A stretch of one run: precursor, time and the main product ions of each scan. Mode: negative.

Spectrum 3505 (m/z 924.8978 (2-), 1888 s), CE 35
peak_list = [(1561.7693, 32), (1560.6719, 121), (1559.6177, 167), (916.1331, 139), (904.0182, 21), (903.1707, 52), (894.9932, 24), (894.2878, 69), (885.4512, 25), (780.4904, 132), (779.6678, 999), (770.6750, 27), (764.3986, 26), (758.5479, 33), (757.7050, 198), (742.5909, 32)]

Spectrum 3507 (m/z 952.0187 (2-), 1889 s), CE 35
peak_list = [(994.4853, 55), (993.4490, 144), (943.0117, 36), (934.6951, 118), (934.0402, 106), (931.3947, 36), (930.3308, 272), (922.1642, 46), (921.2975, 999), (912.6042, 112), (912.0005, 88), (899.3198, 114), (894.7328, 50), (893.4288, 47), (892.5403, 126), (890.3668, 52), (872.6814, 27), (650.4931, 42)]

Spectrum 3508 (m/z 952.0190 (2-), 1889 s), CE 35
peak_list = [(993.4943, 140), (975.3599, 30), (934.1878, 201), (931.4634, 34), (930.1528, 254), (921.1402, 999), (912.1309, 213), (908.0618, 23), (899.1564, 82), (894.7010, 50), (892.6053, 152), (889.9966, 32), (872.6849, 33), (850.8467, 31), (834.4490, 26), (790.4326, 24), (747.3713, 23), (650.5397, 63)]

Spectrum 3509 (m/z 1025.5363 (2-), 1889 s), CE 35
peak_list = [(1040.5127, 58), (1039.5905, 107), (1008.6482, 144), (1007.8257, 297), (1004.1886, 126), (1003.5745, 120), (995.5496, 218), (994.8361, 999), (993.6819, 352), (986.6361, 49), (985.8379, 312), (984.9014, 405), (972.9259, 61), (971.7258, 46), (963.8204, 66), (963.0090, 79), (950.5856, 48), (797.6097, 140)]

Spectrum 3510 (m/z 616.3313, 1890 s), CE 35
peak_list = [(599.4333, 28), (598.3668, 38), (586.4128, 22), (572.3945, 999), (555.4912, 37), (554.6219, 20), (542.4830, 42), (529.4099, 25), (485.3612, 22)]

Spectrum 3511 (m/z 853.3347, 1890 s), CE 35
peak_list = [(835.3857, 54), (809.3822, 64), (791.4085, 30), (756.4910, 376), (755.4073, 999), (752.3541, 38), (738.3931, 160), (737.3898, 420), (712.4972, 332), (711.4573, 850), (694.5110, 33), (693.4875, 63), (668.5026, 28), (667.4914, 70), (638.3868, 25), (637.2896, 128), (508.3790, 29), (446.2705, 26)]

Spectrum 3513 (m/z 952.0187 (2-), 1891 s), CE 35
peak_list = [(994.5506, 32), (993.4913, 185), (975.5095, 28), (934.1707, 217), (931.4958, 38), (930.0991, 313), (921.1866, 999), (912.7136, 43), (912.0234, 165), (899.7429, 29), (899.0660, 95), (894.5783, 44), (892.5648, 176), (890.0773, 70), (872.6625, 29), (863.8740, 40), (790.5534, 35), (650.6307, 82)]

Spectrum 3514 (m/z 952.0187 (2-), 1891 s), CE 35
peak_list = [(1898.9509, 727), (994.5728, 44), (993.4518, 129), (934.6072, 142), (933.9908, 117), (931.4363, 45), (930.3282, 352), (922.1121, 40), (921.3264, 999), (912.3212, 170), (899.3493, 119), (894.5784, 44), (893.5724, 49), (892.5621, 146), (890.3278, 89), (872.7806, 35), (790.4084, 28), (650.6453, 55)]

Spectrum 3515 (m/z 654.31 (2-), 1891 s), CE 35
peak_list = [(644.3870, 31), (637.3477, 206), (636.3591, 999), (624.4421, 29), (618.3397, 56), (606.3007, 32), (573.4941, 39), (539.3624, 361), (522.3210, 52), (521.2944, 31), (503.3642, 53), (470.3198, 491), (453.3123, 27), (452.3569, 119), (355.3923, 91), (337.2628, 72), (240.1300, 121), (222.2091, 47)]

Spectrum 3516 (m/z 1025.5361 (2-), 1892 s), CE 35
peak_list = [(1040.5811, 66), (1039.4645, 120), (1016.5686, 40), (1008.6473, 109), (1007.8944, 273), (1004.7375, 53), (1003.8627, 259), (995.6292, 176), (994.8240, 999), (993.6835, 353), (986.6885, 72), (985.8312, 268), (984.9583, 455), (975.4901, 56), (972.4375, 44), (963.8635, 65), (963.0015, 83), (797.5046, 115)]

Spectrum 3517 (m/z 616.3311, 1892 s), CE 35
peak_list = [(599.3347, 32), (598.3975, 33), (586.3251, 23), (572.4191, 999), (555.4622, 43), (542.4887, 36), (529.4084, 28)]

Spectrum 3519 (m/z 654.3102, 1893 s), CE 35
peak_list = [(644.6059, 48), (637.3868, 181), (636.3765, 999), (624.3720, 39), (618.2839, 54), (606.3943, 24), (539.3865, 339), (522.2448, 46), (521.3749, 31), (503.3485, 50), (470.2890, 485), (453.3778, 26), (452.3035, 97), (355.3442, 86), (337.2004, 62), (240.1993, 121), (222.1594, 50)]

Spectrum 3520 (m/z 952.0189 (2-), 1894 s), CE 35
peak_list = [(994.5198, 72), (993.4744, 130), (943.1784, 100), (935.1948, 73), (934.3058, 216), (931.2218, 84), (930.3906, 329), (922.0884, 280), (921.3498, 999), (913.0483, 76), (912.2901, 178), (899.4534, 99), (894.6671, 45), (893.5812, 66), (892.5373, 147), (890.2568, 59), (872.9266, 49), (650.6110, 73)]

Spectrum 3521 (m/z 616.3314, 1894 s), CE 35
peak_list = [(599.3104, 32), (598.4395, 36), (586.4523, 22), (572.4064, 999), (555.4309, 42), (542.3996, 39), (529.4974, 22)]

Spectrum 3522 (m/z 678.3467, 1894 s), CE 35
peak_list = [(660.3574, 999), (648.4738, 21), (409.3842, 103)]

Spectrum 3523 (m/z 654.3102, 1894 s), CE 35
peak_list = [(638.2934, 126), (637.3812, 816), (636.3953, 999), (624.3408, 46), (619.4649, 56), (618.3952, 57), (573.5724, 198), (551.4187, 51), (540.4162, 188), (539.3831, 311), (522.3946, 55), (471.4642, 210), (470.3625, 612), (453.3063, 64), (452.3313, 106), (355.2616, 83), (337.2585, 78), (240.1740, 114)]

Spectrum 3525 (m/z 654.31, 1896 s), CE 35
peak_list = [(637.3221, 179), (636.3901, 999), (624.3862, 34), (619.4390, 22), (618.3725, 45), (606.4122, 24), (539.4158, 302), (522.3670, 50), (521.3124, 29), (503.3849, 64), (470.3095, 466), (453.1953, 21), (452.3298, 104), (355.3345, 85), (337.2464, 73), (240.1401, 99), (222.1975, 32)]

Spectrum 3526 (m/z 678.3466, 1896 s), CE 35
peak_list = [(660.3534, 999), (630.2858, 21), (409.4249, 90)]

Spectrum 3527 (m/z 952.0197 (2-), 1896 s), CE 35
peak_list = [(994.5375, 51), (993.4905, 136), (943.0186, 62), (935.1739, 74), (934.3298, 164), (931.2578, 76), (930.3683, 275), (921.4795, 999), (913.2502, 60), (912.3350, 139), (899.8526, 61), (899.0732, 55), (894.7693, 47), (893.6175, 48), (892.6146, 113), (890.5768, 24), (872.8158, 36), (650.5352, 42)]

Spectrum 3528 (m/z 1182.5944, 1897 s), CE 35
peak_list = [(1165.6058, 59), (1164.5734, 999), (1147.7308, 232), (1147.0476, 72), (1138.6569, 34), (1120.5983, 130), (1103.6771, 78), (1102.6742, 23), (1067.5679, 66)]

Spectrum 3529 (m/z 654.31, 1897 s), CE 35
peak_list = [(638.3787, 97), (637.3610, 652), (636.4020, 999), (624.3703, 37), (618.3630, 46), (573.6203, 84), (540.4981, 153), (539.3910, 331), (522.3244, 54), (503.3549, 38), (471.4085, 166), (470.3032, 589), (453.3455, 68), (452.3637, 108), (355.2801, 82), (337.2218, 64), (240.2359, 107), (222.2258, 40)]

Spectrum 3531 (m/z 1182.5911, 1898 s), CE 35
peak_list = [(1165.5564, 51), (1164.5596, 999), (1147.4857, 300), (1138.5896, 27), (1120.6205, 111), (1103.5415, 74), (1067.6697, 61)]

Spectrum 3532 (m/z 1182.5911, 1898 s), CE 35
peak_list = [(1166.5950, 20), (1165.5957, 431), (1164.5486, 999), (1148.5914, 110), (1147.6267, 260), (1146.7574, 25), (1138.5760, 33), (1121.6338, 55), (1120.5938, 120), (1104.6194, 21), (1103.5988, 57), (1067.6165, 64)]

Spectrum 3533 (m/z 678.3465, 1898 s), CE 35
peak_list = [(660.3699, 999), (630.4714, 33), (409.3159, 97)]

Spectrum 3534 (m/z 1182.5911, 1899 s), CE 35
peak_list = [(1166.6071, 243), (1165.5679, 999), (1149.6292, 59), (1148.5663, 231), (1147.8418, 40), (1139.6584, 31), (1122.5757, 21), (1121.5779, 102), (1104.6017, 52), (1068.6318, 47)]

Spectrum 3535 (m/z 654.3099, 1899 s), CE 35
peak_list = [(638.4352, 139), (637.3688, 789), (636.4083, 999), (619.3812, 42), (618.3830, 48), (573.6262, 43), (540.4022, 212), (539.4148, 338), (522.3940, 67), (503.3392, 42), (471.3982, 194), (470.3649, 558), (453.3224, 86), (452.3255, 121), (356.3135, 38), (355.2585, 76), (337.2491, 71), (240.2149, 118)]

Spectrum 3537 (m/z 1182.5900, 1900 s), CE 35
peak_list = [(1165.6348, 56), (1164.5479, 999), (1147.4905, 296), (1138.5704, 31), (1120.6077, 126), (1103.6055, 65), (1102.5474, 25), (1067.6674, 67)]

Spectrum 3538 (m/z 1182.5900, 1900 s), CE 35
peak_list = [(1166.5537, 20), (1165.5823, 393), (1164.6055, 999), (1148.5760, 93), (1147.6058, 247), (1146.5990, 22), (1138.6062, 28), (1121.6389, 51), (1120.5713, 94), (1104.6299, 22), (1103.5947, 55), (1067.5950, 58)]

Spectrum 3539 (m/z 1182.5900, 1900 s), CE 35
peak_list = [(1166.5996, 226), (1165.5505, 999), (1149.5624, 56), (1148.5305, 241), (1147.5848, 22), (1139.5417, 31), (1122.5924, 28), (1121.6493, 101), (1104.5918, 50), (1068.6320, 54)]

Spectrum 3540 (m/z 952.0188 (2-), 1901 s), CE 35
peak_list = [(994.4995, 110), (993.4932, 220), (943.1512, 158), (934.7916, 303), (933.9619, 159), (930.8734, 376), (930.1172, 239), (921.7438, 999), (921.0978, 612), (913.1985, 91), (912.3455, 248), (899.7928, 95), (899.0789, 70), (894.7808, 86), (893.5680, 106), (892.5600, 214), (890.8409, 55), (650.6341, 72)]

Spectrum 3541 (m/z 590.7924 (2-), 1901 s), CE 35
peak_list = [(582.5279, 51), (581.8928, 466), (573.5001, 767), (568.9543, 244), (560.0149, 999), (552.0066, 85), (551.3171, 225)]

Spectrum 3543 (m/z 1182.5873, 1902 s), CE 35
peak_list = [(1166.6238, 22), (1165.5542, 381), (1164.5701, 999), (1148.6138, 94), (1147.5027, 265), (1138.5366, 35), (1121.6155, 47), (1120.5922, 104), (1104.6434, 23), (1103.6205, 52), (1102.7834, 23), (1067.6018, 60)]

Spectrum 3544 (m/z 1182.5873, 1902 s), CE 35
peak_list = [(1166.5414, 265), (1165.5830, 999), (1149.6082, 58), (1148.5813, 227), (1147.8867, 34), (1139.5836, 28), (1122.5771, 33), (1121.6221, 89), (1104.5696, 46), (1103.5486, 24), (1068.5037, 69)]

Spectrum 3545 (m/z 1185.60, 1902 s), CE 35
peak_list = [(1167.5789, 181), (1166.5800, 999), (1150.5947, 36), (1149.5769, 239), (1148.6274, 23), (1140.5452, 32), (1122.6675, 76), (1122.0674, 25), (1105.5923, 45), (1069.5873, 52)]

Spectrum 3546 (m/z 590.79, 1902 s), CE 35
peak_list = [(582.5308, 39), (581.8683, 419), (573.4976, 684), (568.9776, 250), (560.0100, 999), (551.4835, 256)]

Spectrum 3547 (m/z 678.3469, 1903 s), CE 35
peak_list = [(661.3616, 449), (660.3951, 999), (410.3734, 22), (409.3479, 73)]

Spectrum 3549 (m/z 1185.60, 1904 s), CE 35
peak_list = [(1167.6276, 208), (1166.5530, 999), (1150.6113, 38), (1149.5873, 240), (1148.8356, 37), (1140.6458, 34), (1123.6011, 23), (1122.6104, 97), (1105.6445, 39), (1104.7195, 25), (1069.5852, 60)]

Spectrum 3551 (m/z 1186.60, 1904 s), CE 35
peak_list = [(1168.5728, 189), (1167.5688, 999), (1151.5884, 38), (1150.6042, 238), (1149.5763, 31), (1141.6226, 31), (1123.6003, 79), (1106.6099, 44), (1105.5831, 21), (1070.6395, 44)]

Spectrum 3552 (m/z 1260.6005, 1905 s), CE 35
peak_list = [(1242.3977, 50), (1216.5923, 999), (1198.6245, 79), (1172.5952, 384), (1159.4705, 58), (1154.5459, 55), (1128.5941, 90), (1115.5847, 29), (658.2980, 25)]

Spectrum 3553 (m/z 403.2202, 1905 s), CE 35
peak_list = [(385.2907, 204), (373.2870, 999), (355.3150, 134), (343.3133, 84), (341.2534, 37), (329.4057, 25), (316.1931, 494), (311.3454, 119), (298.3297, 23)]

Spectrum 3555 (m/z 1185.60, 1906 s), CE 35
peak_list = [(1167.5645, 165), (1166.5729, 999), (1150.5923, 32), (1149.5745, 249), (1148.6919, 26), (1140.6578, 28), (1122.4753, 104), (1105.6436, 61), (1104.6273, 20), (1069.5498, 53)]

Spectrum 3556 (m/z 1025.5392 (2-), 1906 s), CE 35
peak_list = [(1039.5052, 111), (1008.7507, 38), (1007.8074, 332), (1003.8002, 207), (994.7754, 999), (993.6272, 475), (986.1438, 84), (985.2521, 303), (984.5709, 255), (976.4457, 39), (975.5449, 60), (973.2242, 49), (971.7935, 62), (963.7181, 63), (962.6816, 93), (949.4109, 64), (931.5905, 38), (797.5701, 135)]

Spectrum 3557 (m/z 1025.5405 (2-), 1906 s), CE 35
peak_list = [(1968.3933, 99), (1039.5850, 153), (1009.0647, 31), (1007.7097, 395), (1003.6456, 197), (994.6116, 999), (993.4977, 458), (986.1174, 55), (985.4270, 289), (984.5865, 380), (975.4628, 76), (972.5627, 97), (963.5525, 71), (962.7112, 103), (949.6056, 101), (946.1967, 54), (931.5286, 60), (797.6049, 122)]

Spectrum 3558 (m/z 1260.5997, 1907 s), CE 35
peak_list = [(1242.7563, 35), (1242.1462, 21), (1216.5286, 999), (1198.5562, 97), (1172.5348, 383), (1159.6272, 74), (1154.6073, 64), (1128.4890, 65), (1123.6260, 22), (1115.5917, 45)]

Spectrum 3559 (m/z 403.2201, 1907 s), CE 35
peak_list = [(385.3161, 160), (373.2680, 999), (355.2738, 139), (343.2426, 78), (341.3358, 34), (329.3661, 28), (316.2347, 499), (311.3303, 106)]

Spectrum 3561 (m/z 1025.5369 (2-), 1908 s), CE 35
peak_list = [(1958.2595, 300), (1039.6526, 165), (1008.5686, 100), (1007.7864, 580), (1004.2520, 121), (1003.5869, 211), (995.0992, 667), (994.4956, 999), (993.5007, 586), (985.8557, 303), (984.8721, 806), (975.4653, 72), (972.6450, 108), (971.5427, 87), (962.8853, 145), (949.5420, 73), (894.5764, 64), (797.4424, 232)]

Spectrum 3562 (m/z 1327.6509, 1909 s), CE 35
peak_list = [(1310.6250, 460), (1309.6147, 362), (1297.6387, 999), (1292.5620, 56), (1285.6639, 360), (1280.5565, 87), (1255.5721, 50), (1148.5846, 40), (1100.5472, 42), (963.5354, 121), (962.5984, 54), (961.5619, 118), (933.6746, 36), (831.4749, 35), (729.4270, 115), (711.4943, 61), (699.5577, 51), (597.4493, 79)]

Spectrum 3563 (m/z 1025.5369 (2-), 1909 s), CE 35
peak_list = [(1993.7283, 145), (1039.5768, 177), (1008.7538, 41), (1007.7339, 408), (1003.6819, 235), (994.6178, 999), (993.5084, 592), (985.5964, 222), (984.6235, 451), (975.5526, 79), (972.4851, 49), (971.4487, 91), (963.5464, 52), (962.5414, 83), (949.4335, 103), (913.4827, 36), (878.3795, 33), (797.4713, 200)]

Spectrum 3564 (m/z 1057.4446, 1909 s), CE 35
peak_list = [(1039.6011, 28), (959.5271, 999), (942.4878, 57), (941.4989, 41), (929.6490, 80), (830.4540, 527), (800.5038, 38), (786.4468, 23), (742.3510, 96), (655.4489, 66)]

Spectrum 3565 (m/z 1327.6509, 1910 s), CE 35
peak_list = [(1311.7244, 332), (1310.6521, 879), (1309.5703, 389), (1298.6680, 906), (1297.6835, 999), (1286.6790, 319), (1285.6079, 288), (1281.7322, 86), (1280.6042, 79), (1256.6293, 73), (964.6483, 86), (963.5317, 227), (962.5701, 134), (961.5537, 142), (729.4532, 164), (711.4874, 102), (699.5037, 73), (597.4528, 78)]

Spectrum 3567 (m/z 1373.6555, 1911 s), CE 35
peak_list = [(1355.0856, 612), (1354.4773, 999), (1329.2131, 643), (1294.0610, 251), (1285.6599, 217), (1244.5996, 185), (1094.2734, 645), (872.3689, 531)]

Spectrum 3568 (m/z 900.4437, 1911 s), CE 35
peak_list = [(883.4984, 999), (882.6336, 692), (866.4813, 85), (865.5273, 429), (864.4776, 59), (858.4543, 97), (847.5561, 41), (841.5680, 23), (840.5070, 36), (785.5060, 55), (768.5524, 54), (744.4722, 26), (726.3752, 159), (708.4897, 61), (484.4068, 43), (466.2939, 24)]

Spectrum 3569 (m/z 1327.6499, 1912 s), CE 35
peak_list = [(1310.5798, 447), (1309.6323, 377), (1297.6151, 999), (1292.7015, 48), (1285.6025, 264), (1280.6354, 84), (1267.6890, 31), (1255.6313, 61), (1148.5170, 40), (1100.5714, 38), (963.5438, 106), (962.7537, 75), (961.6067, 104), (933.5526, 42), (729.4345, 139), (711.5476, 68), (699.5490, 47), (597.4007, 77)]

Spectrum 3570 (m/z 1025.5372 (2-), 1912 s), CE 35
peak_list = [(1995.5486, 160), (1973.4410, 52), (1040.5049, 48), (1039.5002, 98), (1008.1637, 239), (1007.4958, 134), (1003.8214, 160), (994.7563, 999), (993.6431, 371), (985.8762, 157), (984.8823, 360), (975.6282, 45), (972.5204, 42), (968.0170, 37), (963.2041, 82), (962.5774, 44), (949.5126, 56), (797.4895, 91)]

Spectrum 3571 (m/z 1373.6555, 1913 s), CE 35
peak_list = [(1329.6885, 707), (1285.4640, 759), (972.1984, 999), (776.3654, 178)]

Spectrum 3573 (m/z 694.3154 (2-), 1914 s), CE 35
peak_list = [(673.0477, 265), (672.3967, 999), (663.4440, 28), (650.5488, 305), (628.5688, 27), (607.8852, 42), (585.9354, 22)]

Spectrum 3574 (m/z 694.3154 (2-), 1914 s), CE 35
peak_list = [(673.5303, 39), (672.6128, 999), (663.5914, 32), (650.6444, 193), (628.6428, 24), (608.1118, 27), (585.9865, 22)]

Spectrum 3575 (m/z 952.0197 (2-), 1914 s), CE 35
peak_list = [(994.4432, 74), (993.4623, 156), (934.6465, 144), (934.0103, 117), (931.4017, 41), (930.6501, 178), (930.0497, 181), (922.0706, 38), (921.3156, 999), (913.2955, 33), (912.2518, 208), (908.4444, 36), (899.3456, 115), (894.6690, 52), (893.5990, 50), (892.5497, 150), (890.2574, 84), (650.5338, 62)]

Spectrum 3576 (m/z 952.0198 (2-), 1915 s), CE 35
peak_list = [(994.4114, 23), (993.4891, 211), (975.5019, 24), (934.7844, 96), (933.9809, 148), (931.4583, 45), (930.1503, 343), (921.1862, 999), (912.7709, 45), (912.0605, 176), (905.5559, 23), (899.1268, 129), (894.6968, 34), (892.5383, 188), (890.1426, 72), (872.5499, 41), (790.5887, 25), (650.5981, 74)]

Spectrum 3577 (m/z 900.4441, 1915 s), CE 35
peak_list = [(883.4990, 999), (882.6624, 743), (866.5848, 91), (865.4757, 384), (864.5969, 66), (858.4175, 87), (848.4836, 23), (847.4500, 48), (840.4957, 24), (785.5156, 60), (768.5165, 68), (744.5236, 25), (726.4796, 155), (708.3530, 65), (615.4662, 25), (484.2419, 42), (466.2437, 40), (397.2487, 23)]

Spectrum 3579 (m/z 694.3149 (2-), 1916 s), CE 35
peak_list = [(672.5516, 999), (651.0336, 48), (650.4133, 169), (607.8672, 39), (586.0115, 23)]

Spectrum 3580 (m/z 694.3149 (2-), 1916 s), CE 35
peak_list = [(672.6334, 999), (650.6320, 196), (608.0609, 30)]

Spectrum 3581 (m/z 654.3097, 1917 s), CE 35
peak_list = [(644.5107, 25), (637.2687, 201), (636.3936, 999), (624.3513, 30), (618.3185, 50), (606.4583, 24), (539.3737, 332), (522.4029, 40), (521.3494, 33), (503.3506, 48), (470.3709, 473), (453.2977, 27), (452.2670, 108), (408.3504, 27), (355.2013, 84), (337.1794, 72), (240.2049, 92), (222.1633, 28)]

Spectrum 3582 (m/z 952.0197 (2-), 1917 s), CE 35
peak_list = [(994.5757, 28), (993.4844, 197), (975.5088, 28), (934.2744, 241), (931.4406, 47), (930.1763, 294), (921.1483, 999), (912.6334, 53), (912.0091, 161), (905.4219, 26), (899.0555, 120), (894.6479, 38), (892.5551, 182), (890.0980, 53), (872.8039, 32), (834.5164, 24), (790.4756, 43), (650.5270, 56)]

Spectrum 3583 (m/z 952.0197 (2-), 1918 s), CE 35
peak_list = [(994.5188, 56), (993.5076, 154), (943.1204, 31), (935.1852, 34), (934.3658, 208), (931.3915, 48), (930.3643, 280), (921.3304, 999), (912.6509, 116), (911.9924, 76), (899.3785, 101), (894.8268, 44), (893.5522, 57), (892.5252, 140), (890.4569, 46), (872.8687, 35), (863.8930, 32), (650.5521, 54)]

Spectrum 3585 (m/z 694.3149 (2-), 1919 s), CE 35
peak_list = [(672.5226, 999), (663.6130, 35), (650.5634, 205), (608.0526, 38)]

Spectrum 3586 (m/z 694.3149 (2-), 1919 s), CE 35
peak_list = [(672.6457, 999), (650.5851, 186), (628.7497, 23), (608.0514, 52)]

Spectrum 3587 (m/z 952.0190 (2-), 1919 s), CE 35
peak_list = [(994.5349, 60), (993.4849, 132), (943.1387, 25), (935.0876, 33), (934.3151, 197), (931.5535, 35), (930.4116, 285), (921.3342, 999), (913.4472, 35), (912.2725, 183), (899.2503, 85), (894.7180, 43), (893.5439, 50), (892.5323, 113), (889.9871, 41), (873.0352, 25), (790.5151, 27), (650.6018, 51)]

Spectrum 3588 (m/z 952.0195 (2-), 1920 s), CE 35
peak_list = [(993.4634, 182), (975.4009, 30), (934.2944, 247), (931.4924, 57), (930.2120, 280), (921.2233, 999), (912.6490, 41), (912.0168, 205), (908.0197, 26), (899.2078, 140), (894.6180, 35), (893.4700, 29), (892.5351, 184), (890.1983, 62), (872.5968, 37), (841.7001, 22), (834.3190, 28), (650.5247, 40)]

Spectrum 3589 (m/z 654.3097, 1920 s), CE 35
peak_list = [(644.5141, 321), (637.3852, 214), (636.3294, 999), (624.4777, 63), (618.3272, 45), (613.4403, 28), (607.3987, 21), (606.4267, 26), (539.4192, 320), (522.4134, 44), (521.5374, 33), (503.2892, 28), (470.2896, 471), (452.2750, 104), (355.3611, 99), (337.1750, 73), (240.2604, 82), (222.0586, 34)]

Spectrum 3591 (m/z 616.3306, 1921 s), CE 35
peak_list = [(599.4362, 39), (598.4197, 36), (572.3891, 999), (555.4503, 41), (542.4449, 43), (529.3234, 26), (485.4421, 29), (389.2434, 21)]

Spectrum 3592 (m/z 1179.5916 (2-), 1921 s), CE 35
peak_list = [(1161.8254, 55), (1158.2148, 33), (1148.8600, 118), (1089.7842, 786), (1080.8083, 999), (1071.8665, 221), (1059.4829, 62), (1058.6654, 129), (1050.5896, 111), (1049.7426, 48), (1041.8904, 41), (1038.7633, 129), (1029.6587, 174), (1023.3156, 57), (1017.7627, 396), (1008.7659, 245), (995.7739, 34), (986.9250, 33)]

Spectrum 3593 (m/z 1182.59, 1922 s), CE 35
peak_list = [(1165.4448, 65), (1164.5237, 999), (1147.7324, 273), (1147.1125, 75), (1138.5864, 34), (1120.5420, 141), (1103.6323, 60), (1102.5835, 29), (1091.7996, 93), (1090.9622, 35), (1083.2191, 46), (1082.6001, 101), (1081.8796, 28), (1073.4080, 31), (1067.5710, 56), (1019.7319, 50), (1018.8192, 32), (1010.5330, 39)]

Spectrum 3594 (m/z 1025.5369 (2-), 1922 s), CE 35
peak_list = [(1999.6840, 49), (1039.5479, 140), (1007.6550, 342), (1003.5233, 229), (994.6671, 999), (993.5693, 605), (985.5422, 251), (984.5985, 511), (975.4154, 62), (972.5182, 74), (971.4280, 39), (968.0557, 60), (963.4988, 66), (962.5627, 100), (949.5023, 94), (931.4816, 42), (894.5061, 39), (797.5137, 151)]

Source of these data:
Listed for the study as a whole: food metagenome, blank sample
MS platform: LTQ-FT (Thermo Fisher Scientific)
Sample: organism: food metagenome; food: Yogurt
Dataset: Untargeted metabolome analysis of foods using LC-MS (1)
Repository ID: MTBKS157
